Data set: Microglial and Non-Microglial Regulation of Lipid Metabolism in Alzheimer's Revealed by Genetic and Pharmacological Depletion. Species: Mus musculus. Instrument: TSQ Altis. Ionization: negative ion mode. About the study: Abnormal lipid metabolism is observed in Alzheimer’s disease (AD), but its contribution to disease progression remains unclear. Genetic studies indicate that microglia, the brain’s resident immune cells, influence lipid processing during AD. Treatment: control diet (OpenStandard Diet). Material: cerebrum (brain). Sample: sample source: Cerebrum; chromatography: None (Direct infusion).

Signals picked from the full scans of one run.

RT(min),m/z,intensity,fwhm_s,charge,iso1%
0.64,695.9,3.0e4,6,-,-
0.65,720.2,5.6e4,7,-,-
0.65,736.8,5.4e4,3,-,-
0.65,866.6,5.2e4,21,-,-
0.65,801.5,5.0e4,9,-,-
0.65,830.3,5.0e4,10,-,-
0.65,721.8,4.8e4,3,-,-
0.65,625.3,4.4e4,4,-,-
0.65,987.8,4.3e4,5,-,-
0.65,691.8,4.1e4,18,-,-
0.65,979.1,4.0e4,29,-,-
0.65,919.1,3.6e4,6,-,-
0.65,829.1,3.5e4,7,-,-
0.65,975.7,3.2e4,4,-,-
0.65,895.1,3.0e4,4,-,-
0.65,937.4,2.7e4,10,-,-
0.67,749.8,1.1e5,5,-,-
0.67,673.4,6.0e4,22,-,-
0.67,672.4,6.0e4,18,-,-
0.67,609.7,5.4e4,10,-,-
0.67,826.2,5.0e4,11,-,-
0.67,646.6,4.6e4,6,-,-
0.67,640.3,4.4e4,14,-,-
0.67,916.2,4.3e4,6,-,-
0.67,983.6,2.8e4,2,-,-
0.68,601.7,6.4e4,14,-,-
0.68,709.4,6.2e4,8,-,-
0.68,607.1,5.7e4,20,-,-
0.68,631.3,5.3e4,10,-,-
0.68,800.5,5.3e4,9,-,-
0.68,679.6,5.1e4,4,-,-
0.68,815.8,5.1e4,7,-,-
0.68,757.1,4.9e4,20,-,-
0.68,926.7,4.7e4,6,-,-
0.68,799.0,4.6e4,12,-,-
0.68,608.8,4.4e4,9,-,-
0.69,827.5,6.4e4,12,-,-
0.69,650.4,5.9e4,6,-,-
0.69,611.6,5.6e4,7,-,-
0.69,663.8,4.8e4,8,-,-
0.69,606.7,4.8e4,15,-,-
0.69,759.8,4.1e4,6,-,-
0.69,924.2,2.9e4,6,-,-
0.71,710.8,7.2e4,13,-,-
0.71,844.8,7.0e4,7,-,-
0.71,817.5,6.2e4,21,1,80
0.71,866.4,5.0e4,10,-,-
0.71,914.5,4.5e4,17,-,-
0.71,644.5,4.4e4,13,-,-
0.71,918.4,4.2e4,4,-,-
0.71,899.5,4.0e4,12,-,-
0.71,998.4,3.1e4,5,1,93
0.71,956.6,3.0e4,10,-,-
0.71,951.0,2.5e4,7,-,-
0.71,855.8,2.4e4,4,-,-
0.72,717.0,6.7e4,6,-,-
0.72,622.9,5.6e4,17,-,-
0.72,671.5,5.2e4,8,-,-
0.72,991.1,4.3e4,6,-,-
0.72,927.1,4.0e4,8,-,-
0.72,624.5,3.8e4,10,-,-
0.72,920.1,3.2e4,8,1,80
0.72,958.8,2.8e4,5,1,80
0.72,993.7,2.8e4,8,-,-
0.72,911.2,2.6e4,13,-,-
0.72,937.8,2.4e4,3,-,-
0.73,693.2,9.0e4,10,-,-
0.73,725.5,5.9e4,6,-,-
0.73,843.7,5.9e4,11,-,-
0.73,656.5,5.4e4,12,-,-
0.73,824.2,5.0e4,7,-,-
0.73,622.4,5.0e4,9,-,-
0.73,942.1,4.1e4,6,-,-
0.73,897.6,4.0e4,17,-,-
0.73,935.9,2.9e4,6,-,-
0.73,952.3,2.7e4,4,-,-
0.73,912.3,2.6e4,9,-,-
0.75,701.4,8.4e4,7,-,-
0.75,796.3,7.4e4,7,-,-
0.75,811.0,6.2e4,10,-,-
0.75,736.7,6.1e4,5,-,-
0.75,881.3,5.9e4,14,-,-
0.75,633.9,5.5e4,6,-,-
0.75,604.5,4.8e4,6,-,-
0.75,861.9,4.4e4,6,-,-
0.75,800.0,3.1e4,10,-,-
0.76,806.8,6.3e4,6,-,-
0.76,645.1,6.0e4,33,-,-
0.76,661.6,5.4e4,11,-,-
0.76,933.7,3.2e4,9,-,-
0.78,712.6,6.2e4,5,-,-
0.78,610.2,5.3e4,2,-,-
0.78,758.3,4.5e4,11,-,-
0.78,938.3,4.3e4,7,-,-
0.78,917.0,4.2e4,3,-,-
0.78,995.1,2.1e4,10,-,-
0.79,814.6,6.5e4,7,-,-
0.79,706.1,5.5e4,5,-,-
0.79,741.9,5.3e4,8,-,-
0.79,975.4,4.7e4,3,-,-
0.79,608.2,4.5e4,23,-,-
0.79,989.9,4.1e4,5,-,-
0.79,971.3,3.9e4,10,-,-
0.79,704.1,3.9e4,14,-,-
0.79,939.7,3.3e4,5,-,-
0.79,873.8,3.3e4,14,1,67
0.79,980.2,2.9e4,10,-,-
0.80,800.9,5.1e4,3,-,-
0.80,718.3,4.9e4,6,-,-
0.80,648.8,4.9e4,13,-,-
0.80,857.2,3.7e4,9,-,-
0.80,935.5,2.4e4,8,-,-
0.82,713.2,7.2e4,6,-,-
0.82,880.1,3.9e4,9,-,-
0.82,951.6,3.7e4,12,-,-
0.82,961.2,3.5e4,9,1,90
0.82,953.6,2.9e4,14,-,-
0.83,699.0,5.4e4,5,-,-
0.83,677.9,5.4e4,8,-,-
0.83,719.0,5.2e4,5,-,-
0.83,622.0,5.2e4,17,-,-
0.83,664.2,5.0e4,6,-,-
0.83,700.0,4.7e4,5,-,-
0.83,880.8,4.3e4,10,-,-
0.83,910.0,3.7e4,11,-,-
0.83,719.7,3.6e4,8,-,-
0.83,911.8,3.5e4,10,-,-
0.83,996.2,3.4e4,11,-,-
0.84,701.6,8.8e4,29,-,-
0.84,654.0,5.9e4,20,-,-
0.84,711.2,5.5e4,8,-,-
0.84,613.9,4.6e4,18,-,-
0.84,979.7,2.9e4,6,-,-
0.84,930.4,2.7e4,7,-,-
0.84,982.0,2.1e4,9,-,-
0.84,937.3,2.1e4,6,-,-
0.86,714.6,6.8e4,8,-,-
0.86,672.0,6.1e4,10,-,-
0.86,683.9,5.4e4,8,-,-
0.86,812.8,4.9e4,5,-,-
0.86,903.9,4.5e4,8,-,-
0.86,706.6,4.1e4,10,-,-
0.86,973.0,3.9e4,6,-,-
0.86,988.8,3.5e4,9,-,-
0.86,628.0,3.3e4,10,-,-
0.87,968.3,4.7e4,4,-,-
0.87,632.7,4.7e4,10,-,-
0.87,692.2,4.3e4,11,-,-
0.87,935.0,3.7e4,10,1,89
0.87,872.9,3.5e4,10,-,-
0.88,616.9,6.7e4,6,-,-
0.88,781.3,6.4e4,9,-,-
0.88,798.1,6.3e4,9,-,-
0.88,666.9,5.4e4,8,-,-
0.88,876.7,5.0e4,5,-,-
0.88,680.8,4.6e4,10,-,-
0.88,852.1,4.1e4,10,-,-
0.88,894.5,3.8e4,6,-,-
0.88,631.7,3.6e4,6,-,-
0.88,606.3,3.4e4,8,-,-
0.88,998.0,2.1e4,6,-,-
0.90,602.6,5.3e4,13,-,-
0.90,649.9,4.9e4,10,-,-
0.90,809.9,4.9e4,4,-,-
0.90,724.0,4.9e4,5,-,-
0.90,654.6,3.9e4,5,-,-
0.90,895.5,3.5e4,10,-,-
0.91,731.9,8.2e4,6,-,-
0.91,691.3,4.1e4,6,-,-
0.91,946.1,3.5e4,4,-,-
0.91,973.3,2.6e4,3,-,-
0.91,959.9,2.6e4,8,-,-
0.92,920.4,4.0e4,10,-,-
0.95,901.6,3.8e4,5,1,91
0.95,977.7,2.6e4,10,-,-
0.98,918.2,3.0e4,8,-,-
